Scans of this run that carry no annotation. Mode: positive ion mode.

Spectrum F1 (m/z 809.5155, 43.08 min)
strong (>30%): 184.0730
medium (5-30%): 205.2324 231.1348 336.0885 371.3906 414.0409 439.4788 441.8709 467.1061 514.2487 616.1599 667.7375 699.4399 767.4592

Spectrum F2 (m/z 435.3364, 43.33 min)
strong (>30%): 84.9983 127.0763 128.1236 141.0813 142.0921 276.1597 277.1382 290.1795 291.1721 322.9159 324.8768 377.4022 417.4388 418.3554

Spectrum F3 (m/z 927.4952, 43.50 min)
strong (>30%): 286.9627
medium (5-30%): 663.7008 842.6337
weak (<5%): 437.2656 664.6845 671.3565 685.6819 909.7863

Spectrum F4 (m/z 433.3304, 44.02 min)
strong (>30%): 127.0062 141.0229 275.0652 289.0612
medium (5-30%): 85.0465 99.0192 148.9294 293.1411 307.1670
weak (<5%): 287.2223 320.9121 322.8442 415.4766

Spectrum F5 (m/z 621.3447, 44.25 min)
strong (>30%): 415.2052 565.2869
medium (5-30%): 225.0309 229.0316 239.0027 241.2192 271.1433 335.1815 337.2025 416.2347 509.2800 566.3104 603.5763
weak (<5%): 279.1847

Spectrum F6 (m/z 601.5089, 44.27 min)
strong (>30%): 313.2937 314.2920 315.2884
medium (5-30%): 203.2544 270.3068 583.5723 584.4599 601.5175
weak (<5%): 204.1734 205.2254 271.3179 369.4158 565.6941 593.3130

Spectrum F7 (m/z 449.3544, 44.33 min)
strong (>30%): 140.9519 142.0445 290.2181 291.2026 308.2740 309.1844 431.4588
medium (5-30%): 85.1129 99.0521 100.0328 289.1180 307.1882 329.2989 391.3894

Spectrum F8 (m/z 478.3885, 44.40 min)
strong (>30%): 433.3643
medium (5-30%): 140.0599 432.7512 460.4874 461.3687
weak (<5%): 434.1982 462.4131

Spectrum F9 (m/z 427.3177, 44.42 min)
strong (>30%): 269.1451 409.4749
medium (5-30%): 110.9999 129.0155 185.0772 203.1255 259.1851 287.3040 297.1962 301.2219 315.3244 353.2630 369.3339 371.4116

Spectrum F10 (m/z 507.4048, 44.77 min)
strong (>30%): 447.3643 489.4294
medium (5-30%): 225.1338 253.1725 297.2827 311.2977 393.3240 398.3589 410.4460 419.2536 448.3015 461.4641 471.3781 490.3796

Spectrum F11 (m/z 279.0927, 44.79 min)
strong (>30%): 205.0229
medium (5-30%): 149.0171 166.9608 207.2324 219.0938 237.0893 244.2957 261.1900 262.2658
weak (<5%): 95.1168 151.1337 173.1885 203.0750 251.1847

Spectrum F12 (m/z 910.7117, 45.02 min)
strong (>30%): 282.9793 648.7330 649.6547 650.6888 893.4267
medium (5-30%): 430.8159 628.6106 647.6709 651.8392 743.6480 748.2186 791.4121 822.6779 873.5455

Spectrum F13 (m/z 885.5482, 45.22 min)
strong (>30%): 93.9856 131.0872 184.0721 283.0151 313.2506 339.2860 369.2797 491.7006 580.5360 617.9137 625.5152 722.5461 799.4339
medium (5-30%): 646.9010

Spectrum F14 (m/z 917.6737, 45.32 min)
strong (>30%): 469.3627 470.3683 471.3603

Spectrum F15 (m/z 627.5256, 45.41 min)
strong (>30%): 314.3765 339.2726 340.3076 341.2568
medium (5-30%): 204.1718 289.1868 370.2964 469.3754 470.4664 567.6918 581.6562 609.5208 610.5716
weak (<5%): 270.2722

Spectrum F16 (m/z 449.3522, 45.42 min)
strong (>30%): 149.0231 150.0266 151.0278
medium (5-30%): 123.1178 270.2616 304.8274 354.1660 375.8177 399.8019
weak (<5%): 124.0790 127.8566 168.0425

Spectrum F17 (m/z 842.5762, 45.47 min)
strong (>30%): 262.2754 500.6115 518.5905 680.6118 782.6569
medium (5-30%): 184.2068 463.2882 487.3254 489.4893 662.4000 755.7737 784.5099 799.5719 824.7978

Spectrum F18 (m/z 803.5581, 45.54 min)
strong (>30%): 219.1095 220.0859 786.3621
medium (5-30%): 203.0899 221.0835 730.2363
weak (<5%): 204.0555 562.2882 784.5596 785.1921

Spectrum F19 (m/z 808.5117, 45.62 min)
strong (>30%): 152.0065 219.1741 220.1775 241.1561 370.1731 371.1761 589.3431 808.5129
medium (5-30%): 153.0104 242.1594 372.1788 588.3402 590.3461
weak (<5%): 221.1806

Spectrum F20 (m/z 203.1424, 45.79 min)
strong (>30%): 133.1390 161.1001 175.1254 185.0497
medium (5-30%): 116.1131 119.0487 128.9211 143.1260 147.1159 157.0049 169.8157 186.1674 187.1678 200.1000

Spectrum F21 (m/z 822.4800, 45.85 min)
strong (>30%): 459.3569 483.4160 484.2955 604.3611 623.6911 804.7959
medium (5-30%): 386.2252 460.4518 486.3624 518.4595 586.5338 637.4915 702.5767 766.4963

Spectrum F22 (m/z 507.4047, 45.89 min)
strong (>30%): 489.4475
medium (5-30%): 151.0565 225.0035 409.4097 416.2636 433.3457 445.3948 447.4199 448.4050 449.2679 450.1357 461.2245 471.4901 490.3675

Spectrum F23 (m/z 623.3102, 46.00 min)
strong (>30%): 267.1932 606.1579
medium (5-30%): 321.9636 567.3326
weak (<5%): 249.2529 563.3918 604.6431

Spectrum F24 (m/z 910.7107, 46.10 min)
strong (>30%): 648.6046 650.5835 651.5973 700.5395 824.3658 825.5003 826.6046 850.6679 875.6812 893.6944
medium (5-30%): 430.3507 572.5143 682.1628 852.6265

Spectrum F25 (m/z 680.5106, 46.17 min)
strong (>30%): 184.0731
medium (5-30%): 124.9996 185.0766 186.0774

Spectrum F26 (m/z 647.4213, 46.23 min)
strong (>30%): 535.2964 591.3585 647.4213
medium (5-30%): 479.2339

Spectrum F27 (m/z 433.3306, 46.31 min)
strong (>30%): 85.0605 126.9734 141.0552 148.9284 275.0929 289.1671 293.1231
medium (5-30%): 99.1109 288.2891 307.2084 320.9544 322.7419 415.5008 416.4112

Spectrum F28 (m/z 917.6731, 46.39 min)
strong (>30%): 469.3446 470.3682 471.3360

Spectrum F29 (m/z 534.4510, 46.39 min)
strong (>30%): 479.2338
medium (5-30%): 423.1709
weak (<5%): 94.9499 128.0838 184.8843 278.2664 292.0760 361.2634 367.1085 392.0486 424.1163 443.2762 469.3239 479.5185

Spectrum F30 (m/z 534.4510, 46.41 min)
strong (>30%): 479.2038 516.4359 517.4533
medium (5-30%): 446.4592 476.5107 477.5563 499.3279 525.8251
weak (<5%): 280.2773 450.3979 473.5458 475.3905 490.3536 518.5022

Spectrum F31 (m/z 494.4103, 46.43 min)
strong (>30%): 449.3478
medium (5-30%): 448.3818 476.4197 477.3972 494.4083
weak (<5%): 439.2566

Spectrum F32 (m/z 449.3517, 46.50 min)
strong (>30%): 141.0647 142.0837 289.1559 290.1915 291.1477
medium (5-30%): 85.0679 99.0163 100.0591 143.0791 308.2459 309.2142 431.4757
weak (<5%): 149.0310 307.2624

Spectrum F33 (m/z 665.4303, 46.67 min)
strong (>30%): 535.2957 541.4771 591.3578 647.4210
medium (5-30%): 146.9814 479.2320 495.2630 497.2411 540.4695 553.3052 609.3685
weak (<5%): 231.9823 486.2874 579.1686

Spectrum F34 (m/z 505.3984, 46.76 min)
strong (>30%): 403.4516 487.4194
medium (5-30%): 239.0973 251.1356 263.1759 305.3763 417.0886 431.4641 436.2399 445.3255 447.4087 449.7357 488.3489 495.9777

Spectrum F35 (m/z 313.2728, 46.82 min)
strong (>30%): 95.0520 109.0604 123.0643 239.1785 257.2546
medium (5-30%): 71.1027 81.1156 83.0581 125.0501 137.0544 240.2106 258.2394 295.3210 296.2811

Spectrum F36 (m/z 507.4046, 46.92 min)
strong (>30%): 489.5067
medium (5-30%): 225.0201 241.0372 253.1329 419.4316 435.3344 447.4306 448.4021 449.3065 461.3522 462.4485 471.4627 490.5693 498.8147

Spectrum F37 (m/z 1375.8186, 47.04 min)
strong (>30%): 728.7850 810.9062 1331.7659 1348.0520 1357.8278
medium (5-30%): 342.1843 463.3589 896.9392 1020.5350 1269.9819 1316.0610 1340.1423 1356.0657 1357.1333

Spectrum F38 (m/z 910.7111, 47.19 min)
strong (>30%): 282.9916 650.5911
medium (5-30%): 431.1509 469.5262 580.8940 628.4426 648.6025 649.6229 651.6819 728.6403 794.5889 841.3834 850.5983 892.7358

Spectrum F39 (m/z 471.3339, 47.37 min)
strong (>30%): 271.2198 331.2536 453.4592 454.3913
medium (5-30%): 329.1802 427.4052

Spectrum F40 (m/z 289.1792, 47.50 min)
strong (>30%): 106.0827 271.2623
medium (5-30%): 104.9795 123.1004 145.0226 172.1418 173.1342 191.2318 215.0602 230.1656 233.1273 261.2297 262.1637 272.2073

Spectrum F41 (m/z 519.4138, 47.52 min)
strong (>30%): 501.5233 519.4201
medium (5-30%): 443.4601 445.4261 461.5448 463.3249 502.5184 503.5952
weak (<5%): 362.8643 407.3990 431.5167 435.3741 457.5232 474.4603

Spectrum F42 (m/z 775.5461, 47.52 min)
strong (>30%): 184.0730
medium (5-30%): 185.0768 339.2885
weak (<5%): 124.0309 129.8414 258.0128 267.0962 289.0915 329.0407 454.9586 480.6511 568.9636 643.8359 664.4181

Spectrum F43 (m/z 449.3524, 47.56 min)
strong (>30%): 149.0232 150.0266 449.3592
medium (5-30%): 151.0282
weak (<5%): 123.1159 143.0824 150.8834 340.9484

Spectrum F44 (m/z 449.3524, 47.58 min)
strong (>30%): 141.0215 142.0350 289.0380 290.1217 291.1234
medium (5-30%): 85.0415 86.0471 99.0504 100.1317 143.0321 307.2214 308.1573 309.2669 431.4125

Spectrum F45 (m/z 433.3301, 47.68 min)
strong (>30%): 85.0335 127.0332 141.0286 148.9838 275.0237 289.0917 293.2261 415.3618
medium (5-30%): 99.0900 167.0331 307.1904 320.9980 323.0089 416.3994

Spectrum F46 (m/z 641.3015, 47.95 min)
strong (>30%): 517.6132 585.4473 596.4990 623.4960 624.6107
medium (5-30%): 195.0277 357.3686 383.3097 453.3919 500.2099 516.5504 521.3294 530.4923 583.2894

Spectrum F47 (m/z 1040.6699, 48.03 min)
strong (>30%): 536.6289 905.7440 1022.7568
medium (5-30%): 437.3427 797.4310 878.8392 900.5190 919.6014 920.6184 955.6431 969.8171 981.0442 1003.5140 1004.7843

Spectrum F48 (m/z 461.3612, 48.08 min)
strong (>30%): 85.0725 99.0520 141.0505 155.0712 289.1781 303.1393 307.2013 321.2356
medium (5-30%): 83.0410 149.0846 167.0145
weak (<5%): 97.0724 113.1230 443.5201

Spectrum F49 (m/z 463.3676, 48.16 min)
strong (>30%): 85.0641 99.0158 141.0678 142.0677 155.0582 192.9352 290.2384 291.2143 304.3256 305.1425 308.1494 309.1622 323.2311 445.4735

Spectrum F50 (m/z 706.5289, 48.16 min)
strong (>30%): 184.0730
medium (5-30%): 185.0766 186.0773
weak (<5%): 124.9995

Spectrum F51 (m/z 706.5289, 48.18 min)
strong (>30%): 183.9641
medium (5-30%): 184.9590 185.9519 688.6963
weak (<5%): 648.6353 651.5238 689.6480

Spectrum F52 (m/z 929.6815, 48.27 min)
strong (>30%): 286.9899 469.3275 483.3430
medium (5-30%): 120.9067 130.9235 190.1424 294.8712 331.2028 467.1754 484.0915 490.5439 627.1245 831.2380 861.4366

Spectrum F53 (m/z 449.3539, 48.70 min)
strong (>30%): 141.0802 142.0594 289.0913 290.1873 291.1621 309.2111 431.4285
medium (5-30%): 85.0274 99.0380 143.0771 148.9961 150.0471 307.2852 308.2729

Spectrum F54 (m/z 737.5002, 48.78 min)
strong (>30%): 184.0729
medium (5-30%): 95.0613 178.8180 185.0761 253.0969 273.7016 297.9904 353.7951 430.2399 430.3407 566.7609 581.6365 623.1692 639.4474

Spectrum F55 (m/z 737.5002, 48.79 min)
strong (>30%): 183.9974 596.4092 719.1276 719.7708 720.8230
medium (5-30%): 185.0765 483.2888 549.5646 552.6341 613.5542 639.5544 663.6577 678.7812 679.5984

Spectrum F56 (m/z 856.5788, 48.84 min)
strong (>30%): 183.9814 585.5665 671.6600 769.5854 838.6866
medium (5-30%): 577.7238 649.7722 694.4520 720.8660 752.7317 779.5577 784.8181 797.6087 799.0989

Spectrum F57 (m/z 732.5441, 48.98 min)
strong (>30%): 183.9602
medium (5-30%): 184.9725 185.9909

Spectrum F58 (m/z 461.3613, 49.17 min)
strong (>30%): 99.0168 141.0115 155.0411 289.0715 303.0880 307.1226
medium (5-30%): 85.0502 113.0037 148.9346 321.1604
weak (<5%): 83.0513 97.0425 166.9812

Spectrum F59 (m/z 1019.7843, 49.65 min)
strong (>30%): 759.6154 960.0176
medium (5-30%): 498.5372 499.5319 760.6250 829.1193 889.8086 907.3661 908.8333 938.8587 961.6948 983.9855 1001.8562 1002.8839

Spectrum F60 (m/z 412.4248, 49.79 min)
strong (>30%): 394.4019 412.4270
medium (5-30%): 300.3737 301.1241 395.3546
weak (<5%): 171.0219 217.0998 338.3850 352.3435 359.2257 368.7734

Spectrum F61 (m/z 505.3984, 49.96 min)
strong (>30%): 487.4757
medium (5-30%): 235.1781 431.4734 445.2575 446.4362 447.4504 464.3353 469.3906 486.8000 488.4051 489.1877 497.1896
weak (<5%): 237.1792 417.2930

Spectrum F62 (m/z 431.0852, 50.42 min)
strong (>30%): 343.0206
medium (5-30%): 341.0016 342.0388 360.9810
weak (<5%): 318.8914 320.9531 343.9899

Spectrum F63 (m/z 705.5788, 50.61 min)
strong (>30%): 184.0086 184.9843
medium (5-30%): 186.0039 687.6623
weak (<5%): 686.7496

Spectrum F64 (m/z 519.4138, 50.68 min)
strong (>30%): 501.4753 502.4629
medium (5-30%): 310.9939 393.4486 434.2504 459.4936 461.5207 463.1876 473.5424 483.5412 490.5910 511.3593 513.7748
weak (<5%): 306.3363

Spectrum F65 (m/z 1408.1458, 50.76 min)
strong (>30%): 703.7808 704.6841 886.7701 887.7052
medium (5-30%): 703.1446 705.6531 888.6805
weak (<5%): 685.6853 686.6967 717.6995 718.7101

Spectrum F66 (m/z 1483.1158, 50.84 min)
strong (>30%): 703.6743 704.7421 780.6056 781.7452 963.7664 964.7301
medium (5-30%): 794.7719 795.6935 963.0831
weak (<5%): 686.7551 718.7653 883.8158 884.9238 1425.2058

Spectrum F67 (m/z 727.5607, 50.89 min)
strong (>30%): 543.4935 544.4960
medium (5-30%): 146.9815 542.4894 667.4843 668.4886
weak (<5%): 147.9849 148.9860 504.5034 522.5132

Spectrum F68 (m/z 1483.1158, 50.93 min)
strong (>30%): 703.6583 780.6565 963.6919
medium (5-30%): 780.0458 794.6641
weak (<5%): 717.7255 781.4475 964.5502

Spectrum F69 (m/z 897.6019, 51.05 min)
strong (>30%): 283.0149 637.5961
medium (5-30%): 615.6313 638.7313 657.8638 712.6354 839.6257
weak (<5%): 269.1748 591.6545 614.6978 627.7833 655.9913 838.6346 879.5665

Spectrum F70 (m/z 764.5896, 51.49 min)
strong (>30%): 184.0731
medium (5-30%): 337.2737 623.5027 666.4595
weak (<5%): 95.0850 124.9999 185.0769 339.2896 579.5219

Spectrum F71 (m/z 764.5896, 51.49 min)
strong (>30%): 623.5452 706.5912
medium (5-30%): 183.9882 579.5757 666.5273
weak (<5%): 577.6614 578.6068

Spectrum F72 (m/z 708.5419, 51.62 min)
strong (>30%): 184.0730 185.0766
medium (5-30%): 124.9995 186.0774
weak (<5%): 187.0807

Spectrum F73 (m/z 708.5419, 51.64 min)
strong (>30%): 184.0075 184.9821
medium (5-30%): 185.9881

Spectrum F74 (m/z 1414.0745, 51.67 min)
strong (>30%): 706.7381 707.6540
medium (5-30%): 708.6185 720.6642 721.6754 889.6621 890.7173
weak (<5%): 722.6653 1354.0642

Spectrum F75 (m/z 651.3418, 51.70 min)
strong (>30%): 295.2856 322.0340 634.2646
medium (5-30%): 277.2576 341.3649 632.6480
weak (<5%): 634.9701

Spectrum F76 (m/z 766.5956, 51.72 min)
strong (>30%): 146.9815 184.0730
medium (5-30%): 95.0851 185.0765 339.2887 340.2911 561.4869 583.4689 625.5096 707.4617
weak (<5%): 91.0538 186.0771 341.2953 668.4613

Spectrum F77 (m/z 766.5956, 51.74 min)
strong (>30%): 625.6511 707.5493
medium (5-30%): 184.0143 583.5716 623.5912 624.6198 708.6333
weak (<5%): 668.5969

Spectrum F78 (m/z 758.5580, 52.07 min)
strong (>30%): 183.9790
medium (5-30%): 184.9738 185.9878 280.9796 429.1669 503.1374 604.5798 698.5814 699.5455
weak (<5%): 355.0591 504.2155 682.7241 740.7886 741.5837

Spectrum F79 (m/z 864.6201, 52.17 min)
strong (>30%): 522.5236
medium (5-30%): 184.0735 256.2632 266.2820 284.2948 302.3045 540.5347
weak (<5%): 101.0328 104.9624 156.9800 243.9278 261.0450 285.1561 440.6639

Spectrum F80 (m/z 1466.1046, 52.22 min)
strong (>30%): 732.6636 733.6504 734.6199
medium (5-30%): 746.6539 747.6643 748.6757 916.7233 1407.2079
weak (<5%): 915.7333 917.6810 1406.1593

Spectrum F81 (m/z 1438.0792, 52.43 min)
strong (>30%): 706.6262 707.6126 732.6309 733.6313 734.6255 916.6564 917.6611
medium (5-30%): 705.6617 708.6473 720.6277 721.6396 746.6492 747.6379 915.6545

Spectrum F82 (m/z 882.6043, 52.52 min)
strong (>30%): 184.0655
medium (5-30%): 243.2207 320.9211 597.5195 683.4512 697.2844 752.4808 795.5110 804.6517 822.6822 823.6877 824.6894 864.5904 865.9202

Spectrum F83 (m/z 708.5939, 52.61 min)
strong (>30%): 184.0730 185.0766
medium (5-30%): 124.9996 186.0773

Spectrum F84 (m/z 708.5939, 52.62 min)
strong (>30%): 183.9756 184.9809
medium (5-30%): 185.9819
weak (<5%): 690.6339

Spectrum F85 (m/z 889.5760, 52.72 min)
strong (>30%): 283.0187
medium (5-30%): 284.0220 285.0227 605.5507 606.5506 607.5564
weak (<5%): 184.0729 203.0530 265.0070 629.5440

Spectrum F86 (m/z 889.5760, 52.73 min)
strong (>30%): 282.9988 607.6554 629.7232
medium (5-30%): 284.0074 285.0190 583.3625 605.5844 606.6752 627.7072 628.7301 871.7346
weak (<5%): 341.3897 646.8797 647.6683

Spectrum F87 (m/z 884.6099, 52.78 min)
strong (>30%): 602.1327 605.8235 824.5588 826.7089 866.8226 867.8836
medium (5-30%): 184.0278 604.7994 699.5306 707.3143 766.9269 768.3865 825.6963 840.7072

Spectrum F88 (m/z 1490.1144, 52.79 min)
strong (>30%): 732.6232 758.6405
medium (5-30%): 746.6227 772.6852 915.6548 941.6740 1431.1162

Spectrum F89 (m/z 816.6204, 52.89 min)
strong (>30%): 631.6367 758.6290
medium (5-30%): 184.0056 603.6208 605.6794 629.6315 630.6321 675.6804 718.5761 757.6072 798.7205 799.6899
weak (<5%): 395.2492 617.7289

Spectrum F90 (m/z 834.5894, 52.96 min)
strong (>30%): 184.0405 185.0229
medium (5-30%): 186.0246 649.6666
weak (<5%): 208.0358 357.1601 747.7248 775.7748 817.0015

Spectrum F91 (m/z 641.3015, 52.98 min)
strong (>30%): 267.2147 624.3118
medium (5-30%): 340.0084 623.5161
weak (<5%): 622.3344

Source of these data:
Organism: Homo sapiens
MS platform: LTQ Orbitrap Velos
Preparation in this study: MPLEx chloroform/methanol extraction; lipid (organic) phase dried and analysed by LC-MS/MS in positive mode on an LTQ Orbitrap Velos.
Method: lipidomics, positive mode
Material: Calu-3 2B4 cells
Time: 7 hours
Treatment: MERS-CoV delta16 mutant infection
Project: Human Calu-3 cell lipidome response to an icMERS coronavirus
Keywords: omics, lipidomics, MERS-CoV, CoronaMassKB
